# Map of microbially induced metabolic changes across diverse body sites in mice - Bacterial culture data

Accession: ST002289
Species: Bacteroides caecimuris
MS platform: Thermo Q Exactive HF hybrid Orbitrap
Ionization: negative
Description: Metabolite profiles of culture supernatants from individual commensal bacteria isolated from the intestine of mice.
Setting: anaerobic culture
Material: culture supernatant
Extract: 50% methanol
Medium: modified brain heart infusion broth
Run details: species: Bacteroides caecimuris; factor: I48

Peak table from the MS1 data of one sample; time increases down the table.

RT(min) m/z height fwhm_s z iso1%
1.47 285.054 2.7e4 3 - -
1.47 267.097 2.5e4 3 - -
1.47 209.066 2.4e4 6 - -
1.47 253.118 2.2e4 4 - -
1.47 144.956 2.1e4 6 - -
1.47 389.155 2.0e4 4 - -
1.47 171.065 1.8e4 13 - -
1.47 112.040 1.8e4 8 - -
1.47 161.081 1.7e4 7 - -
1.47 156.102 1.7e4 8 - -
1.47 187.060 1.6e4 12 - -
1.47 200.038 1.5e4 6 - -
1.47 182.921 1.4e4 11 - -
1.47 322.176 1.3e4 8 - -
1.47 182.920 1.2e4 13 - -
1.48 155.873 6.9e4 17 - -
1.48 428.184 3.1e4 8 - -
1.48 135.045 2.8e4 4 - -
1.48 175.097 2.8e4 6 - -
1.48 166.032 2.6e4 6 - -
1.48 346.915 2.5e4 11 - -
1.48 210.022 2.4e4 6 - -
1.48 182.081 2.2e4 8 - -
1.48 271.094 2.1e4 5 - -
1.48 144.890 2.1e4 6 - -
1.48 223.108 2.1e4 5 - -
1.48 180.972 1.8e4 11 - -
1.48 203.055 1.6e4 8 - -
1.48 259.111 1.5e4 9 - -
1.48 271.129 1.5e4 7 - -
1.48 251.102 1.4e4 6 - -
1.48 257.059 1.4e4 4 - -
1.48 407.184 1.4e4 6 - -
1.48 354.165 1.4e4 8 - -
1.48 235.961 1.3e4 8 - -
1.48 115.040 1.2e4 14 - -
1.49 227.103 3.1e4 6 - -
1.49 198.076 2.4e4 11 - -
1.49 110.035 2.2e4 28 - -
1.49 86.061 2.1e4 6 - -
1.49 100.940 2.0e4 5 - -
1.49 242.110 1.9e4 9 - -
1.49 230.102 1.7e4 8 - -
1.49 100.941 1.5e4 4 - -
1.49 69.009 1.3e4 16 - -
1.49 345.227 1.3e4 10 - -
1.50 100.915 8.8e4 4 - -
1.50 259.107 6.2e4 13 - -
1.50 145.050 5.6e4 13 - -
1.50 191.072 3.5e4 10 - -
1.50 159.065 2.7e4 11 - -
1.50 111.045 1.2e4 9 - -
1.51 189.040 5.8e4 4 - -
1.51 305.113 2.8e4 13 - -
1.51 176.038 2.1e4 12 - -
1.51 438.222 2.0e4 8 - -
1.51 303.082 1.3e4 8 - -
1.51 277.128 1.3e4 13 - -
1.52 197.045 5.3e4 7 - -
1.52 128.959 4.3e4 22 - -
1.52 187.097 4.3e4 12 - -
1.52 228.033 4.1e4 13 - -
1.52 192.963 3.2e4 16 - -
1.52 142.050 2.9e4 13 - -
1.52 298.136 2.7e4 13 - -
1.52 281.113 2.2e4 11 - -
1.52 293.174 2.0e4 12 - -
1.52 217.064 1.7e4 13 - -
1.52 209.092 1.6e4 11 - -
1.52 286.139 1.5e4 10 - -
1.52 222.048 1.4e4 10 - -
1.52 298.061 1.3e4 14 - -
1.52 103.040 1.2e4 14 - -
1.53 151.039 6.6e4 8 - -
1.53 108.935 6.1e4 12 - -
1.53 161.045 5.8e4 13 - -
1.53 137.035 5.6e4 13 - -
1.53 107.050 5.6e4 8 - -
1.53 100.905 4.5e4 11 - -
1.53 191.968 3.6e4 17 - -
1.53 137.045 3.2e4 12 - -
1.53 110.933 2.9e4 11 - -
1.53 317.059 2.4e4 7 - -
1.53 115.944 2.2e4 9 - -
1.53 253.049 2.1e4 8 - -
1.53 100.926 2.1e4 13 - -
1.53 339.198 1.5e4 13 - -
1.53 126.055 1.4e4 8 - -
1.53 89.040 1.4e4 8 - -
1.53 248.959 1.2e4 10 - -
1.54 144.890 3.2e4 10 - -
1.54 185.962 2.2e4 14 - -
1.54 142.896 1.6e4 10 - -
1.54 168.049 1.3e4 7 - -
1.55 98.906 1.2e5 11 - -
1.55 333.109 1.0e5 16 - -
1.55 87.008 9.9e4 12 - -
1.55 188.970 6.1e4 13 - -
1.55 173.045 4.2e4 11 - -
1.55 163.060 2.8e4 13 - -
1.55 143.034 2.6e4 13 - -
1.55 213.087 2.5e4 10 - -
1.55 173.081 2.4e4 12 - -
1.55 123.008 2.1e4 12 - -
1.55 178.050 1.9e4 11 - -
1.55 100.941 1.6e4 5 - -
1.56 306.093 1.2e5 13 - -
1.56 221.044 1.1e5 8 - -
1.56 202.928 9.4e4 15 - -
1.56 204.040 9.3e4 8 - -
1.56 196.097 7.6e4 10 - -
1.56 141.019 6.9e4 13 - -
1.56 255.170 6.1e4 12 - -
1.56 382.149 2.5e4 12 - -
1.56 285.181 2.5e4 13 - -
1.56 149.045 2.3e4 10 - -
1.56 219.086 2.3e4 13 - -
1.56 119.034 2.1e4 11 - -
1.56 388.222 1.6e4 11 - -
1.56 272.092 1.5e4 9 - -
1.56 278.138 1.5e4 9 - -
1.56 121.913 1.5e4 11 - -
1.56 153.055 1.4e4 10 - -
1.56 235.925 1.4e4 11 - -
1.57 156.996 6.7e4 6 - -
1.57 113.006 6.5e4 6 - -
1.57 102.019 6.3e4 13 - -
1.57 115.943 3.5e4 3 - -
1.57 339.154 3.3e4 7 - -
1.57 144.955 2.8e4 3 - -
1.57 159.029 2.7e4 12 - -
1.57 183.077 2.3e4 11 - -
1.57 294.108 1.9e4 9 - -
1.57 102.902 1.6e4 11 - -
1.57 165.018 1.4e4 13 - -
1.57 156.030 1.3e4 11 - -
1.57 315.985 1.3e4 10 - -
1.58 101.024 4.0e4 11 - -
1.58 119.036 1.8e4 15 - -
1.58 244.027 1.5e4 11 - -
1.58 174.101 1.3e4 8 - -
1.58 157.050 1.2e4 11 - -
1.60 100.953 7.1e4 3 - -
1.60 100.904 2.8e4 13 - -
1.60 89.009 1.8e4 5 - -
1.61 130.087 9.9e4 8 - -
1.61 190.086 8.8e4 9 1 11
1.61 113.024 4.6e4 12 - -
1.61 87.045 4.3e4 8 - -
1.61 116.995 3.0e4 2 - -
1.61 115.897 3.0e4 5 - -
1.61 231.967 2.6e4 12 - -
1.61 299.196 1.6e4 13 - -
1.61 237.087 1.6e4 9 - -
1.61 307.096 1.4e4 11 - -
1.61 124.954 1.3e4 7 - -
1.61 352.132 1.3e4 6 - -
1.61 234.933 1.2e4 11 - -
1.61 275.139 1.2e4 9 - -
1.62 227.066 9.4e4 6 - -
1.62 344.123 8.2e4 14 1 22
1.62 248.998 6.6e4 14 - -
1.62 172.954 4.7e4 14 - -
1.62 194.905 3.9e4 16 - -
1.62 296.064 3.4e4 16 - -
1.62 216.087 3.4e4 8 - -
1.62 335.106 3.3e4 13 - -
1.62 383.200 3.1e4 11 - -
1.62 245.095 3.0e4 10 - -
1.62 105.019 2.8e4 11 - -
1.62 354.238 1.7e4 13 - -
1.62 310.139 1.7e4 7 - -
1.62 101.914 1.3e4 20 - -
1.62 309.105 1.3e4 5 - -
1.62 201.022 1.3e4 7 - -
1.62 262.038 1.2e4 13 - -
1.62 296.124 1.2e4 13 - -
1.63 468.131 6.2e4 4 1 23
1.63 168.066 4.1e4 5 - -
1.63 215.996 2.7e4 4 - -
1.63 177.022 2.6e4 5 - -
1.63 125.024 2.2e4 9 - -
1.63 96.960 2.2e4 10 - -
1.63 269.916 2.0e4 4 - -
1.63 269.887 1.8e4 4 - -
1.63 56.980 1.7e4 4 - -
1.63 192.969 1.6e4 8 - -
1.63 233.065 1.6e4 8 - -
1.63 137.917 1.6e4 8 - -
1.63 179.012 1.3e4 16 - -
1.63 129.019 1.3e4 2 - -
1.63 272.128 1.3e4 5 - -
1.63 157.032 1.3e4 12 - -
1.63 103.938 1.3e4 12 - -
1.64 120.996 1.1e5 2 - -
1.64 100.952 8.3e4 2 - -
1.64 318.736 7.8e4 3 - -
1.64 170.990 7.1e4 5 - -
1.64 57.975 6.7e4 4 - -
1.64 123.012 5.2e4 2 - -
1.64 237.978 5.0e4 4 - -
1.64 267.889 4.7e4 5 - -
1.64 325.183 4.5e4 3 - -
1.64 194.085 4.2e4 2 - -
1.64 187.006 4.1e4 3 - -
1.64 311.167 3.4e4 4 - -
1.64 210.076 3.4e4 6 - -
1.64 170.988 3.1e4 4 - -
1.64 412.052 2.9e4 4 - -
1.64 382.233 2.8e4 13 - -
1.64 100.927 2.6e4 3 - -
1.64 402.911 2.6e4 2 - -
1.64 398.064 2.5e4 4 - -
1.64 157.870 2.4e4 16 - -
1.64 255.134 2.4e4 10 - -
1.64 108.996 2.4e4 6 - -
1.64 100.941 2.3e4 13 - -
1.64 265.147 2.0e4 4 - -
1.64 396.142 2.0e4 2 - -
1.64 192.066 2.0e4 14 - -
1.64 431.086 2.0e4 3 - -
1.64 406.053 1.9e4 9 - -
1.64 247.808 1.8e4 10 - -
1.64 138.859 1.8e4 14 - -
1.64 88.040 1.6e4 4 - -
1.64 265.040 1.2e4 6 - -
1.65 204.069 1.2e5 5 1 10
1.65 187.941 1.2e5 26 - -
1.65 155.034 1.0e5 6 - -
1.65 136.862 8.6e4 16 - -
1.65 220.097 6.6e4 5 - -
1.65 224.802 6.3e4 22 - -
1.65 158.938 5.0e4 15 - -
1.65 115.003 3.8e4 12 - -
1.65 246.004 3.4e4 14 - -
1.65 229.082 3.4e4 5 - -
1.65 196.060 2.7e4 5 - -
1.65 100.940 2.6e4 4 - -
1.65 130.033 2.4e4 3 - -
1.65 290.895 2.2e4 4 - -
1.65 230.081 1.9e4 7 - -
1.65 243.097 1.8e4 5 - -
1.65 226.799 1.6e4 13 - -
1.65 59.996 1.5e4 7 - -
1.65 101.952 1.4e4 18 - -
1.65 404.909 1.4e4 3 - -
1.65 195.810 1.4e4 5 - -
1.66 225.915 2.7e4 4 - -
1.66 117.357 2.1e4 7 - -
1.66 94.029 1.8e4 4 - -
1.66 177.040 1.7e4 6 - -
1.66 359.824 1.5e4 4 - -
1.66 178.880 1.3e4 7 - -
1.66 418.935 1.2e4 6 - -
1.67 116.035 7.6e4 17 - -
1.67 263.043 4.1e4 7 - -
1.67 206.988 3.6e4 4 - -
1.67 136.861 3.3e4 15 - -
1.67 129.016 2.7e4 3 - -
1.67 100.926 2.7e4 10 - -
1.67 470.147 1.6e4 5 - -
1.67 97.029 1.4e4 3 - -
1.68 116.687 4.8e4 3 - -
1.68 216.915 3.7e4 6 - -
1.68 271.931 1.6e4 6 - -
1.68 214.917 8.1e4 6 - -
1.68 117.352 4.3e4 4 - -
1.68 334.113 2.2e4 16 - -
1.68 114.949 1.8e4 17 - -
1.68 216.914 1.7e4 8 - -
1.69 232.931 6.2e4 19 - -
1.69 93.009 3.6e4 18 - -
1.69 229.936 3.1e4 17 - -
1.69 237.923 3.0e4 2 - -
1.69 226.801 2.9e4 5 - -
1.69 88.988 2.8e4 14 - -
1.69 116.671 2.5e4 7 - -
1.69 98.024 2.3e4 3 - -
1.69 268.025 1.9e4 5 - -
1.69 169.833 1.6e4 3 - -
1.69 114.920 1.6e4 7 - -
1.69 226.771 1.6e4 6 - -
1.70 116.681 7.3e4 6 - -
1.70 128.928 3.6e4 26 - -
1.70 279.856 2.0e4 3 - -
1.70 178.940 1.9e4 6 - -
1.70 116.657 1.7e4 6 - -
1.70 84.938 1.6e4 6 - -
1.70 117.717 1.4e4 3 - -
1.71 117.542 3.5e4 3 - -
1.71 287.956 2.2e4 6 - -
1.71 232.934 2.2e4 17 - -
1.71 115.148 2.2e4 3 - -
1.71 300.990 1.7e4 3 - -
1.71 117.687 1.5e4 9 - -
1.72 100.914 1.2e5 8 - -
1.72 345.092 6.1e4 12 - -
1.72 145.926 5.8e4 22 - -
1.72 288.964 5.2e4 17 - -
1.72 298.964 3.6e4 19 - -
1.72 114.934 3.3e4 24 - -
1.72 116.499 3.1e4 12 - -
1.72 279.008 3.1e4 8 - -
1.72 100.927 3.1e4 5 - -
1.72 100.940 2.4e4 4 - -
1.72 199.941 2.1e4 3 - -
1.72 371.180 1.9e4 3 - -
1.72 139.001 1.6e4 5 - -
1.72 226.772 1.5e4 3 - -
1.72 117.733 1.4e4 7 - -
1.74 100.952 9.0e4 5 - -
1.74 117.358 6.2e4 5 - -
1.74 116.513 2.7e4 10 - -
1.74 116.169 2.4e4 9 - -
1.74 117.408 1.3e4 5 - -
1.75 116.687 5.2e4 4 - -
1.75 116.713 5.0e4 16 - -
1.75 117.352 4.6e4 5 - -
1.75 257.946 4.5e4 16 - -
1.75 117.326 4.4e4 6 - -
1.75 117.702 1.7e4 7 - -
1.75 103.938 1.7e4 6 - -
1.76 100.925 3.2e4 9 - -
1.76 118.004 1.7e4 9 - -
1.76 259.031 1.4e4 3 - -
1.77 116.992 1.0e5 3 - -
1.77 191.055 1.8e4 9 - -
1.77 117.893 1.3e4 6 - -
1.78 117.358 5.4e4 5 - -
1.78 83.930 2.3e4 3 - -
1.78 226.800 2.1e4 2 - -
1.78 118.015 1.5e4 12 - -
1.79 235.045 1.0e5 13 - -
1.79 296.966 8.1e4 16 - -
1.79 73.018 5.3e4 4 - -
1.79 318.736 4.6e4 13 - -
1.79 116.672 3.3e4 10 - -
1.79 120.026 3.2e4 4 - -
1.79 397.034 2.7e4 2 - -
1.79 117.382 1.7e4 5 - -
1.79 454.091 1.6e4 5 - -
1.79 392.003 1.5e4 4 - -
1.79 117.500 1.4e4 7 - -
1.80 116.681 6.9e4 10 - -
1.80 99.027 2.0e4 8 - -
1.80 290.980 1.8e4 4 - -
1.80 306.852 1.6e4 3 - -
1.81 101.013 1.8e4 3 - -
1.81 226.773 1.5e4 7 - -
1.83 117.012 1.2e5 8 1 5
1.83 117.527 2.2e4 8 - -
1.83 116.499 2.1e4 8 - -
1.83 326.937 1.9e4 4 - -
1.84 100.952 6.4e4 5 - -
1.84 93.009 2.1e4 2 - -
1.84 124.954 1.9e4 2 - -
1.84 277.859 1.4e4 4 - -
1.85 273.977 9.4e4 18 1 14
1.85 116.687 4.3e4 6 - -
1.85 155.939 3.3e4 77 - -
1.85 226.800 1.5e4 6 - -
1.85 117.500 1.3e4 5 - -
1.86 117.029 1.2e5 3 - -
1.86 258.030 7.7e4 19 - -
1.86 117.358 5.4e4 4 - -
1.86 117.368 2.2e4 5 - -
1.86 227.012 1.9e4 6 - -
1.86 274.999 1.6e4 4 - -
1.86 290.889 1.4e4 4 - -
1.87 118.025 4.1e4 7 - -
1.87 117.542 1.8e4 3 - -
1.88 116.681 5.9e4 2 - -
1.88 116.713 2.7e4 9 - -
1.88 96.960 2.1e4 8 - -
1.88 114.934 1.8e4 5 - -
1.88 116.540 1.3e4 11 - -
1.89 199.941 2.6e4 19 - -
1.89 117.878 1.8e4 5 - -
1.89 116.657 1.4e4 4 - -
1.90 117.027 1.1e5 7 - -
1.90 100.914 8.1e4 13 - -
1.90 73.018 5.0e4 2 - -
1.90 116.687 3.6e4 8 - -
1.90 100.926 2.6e4 6 - -
1.90 144.890 1.9e4 19 - -
1.90 116.341 1.6e4 5 - -
1.90 274.004 1.5e4 5 - -
1.90 100.942 1.4e4 3 - -
1.91 226.071 2.9e4 11 - -
1.92 198.933 3.3e4 9 - -
1.92 114.934 1.8e4 45 - -
1.92 144.955 1.4e4 9 - -
1.92 99.027 1.3e4 4 - -
1.92 217.003 1.3e4 3 - -
1.94 109.933 2.7e4 42 - -
1.94 117.998 2.3e4 4 - -
1.94 144.030 1.3e4 9 - -
1.95 215.037 2.2e4 31 - -
1.95 174.977 1.8e4 21 - -
1.96 84.009 5.1e4 4 - -
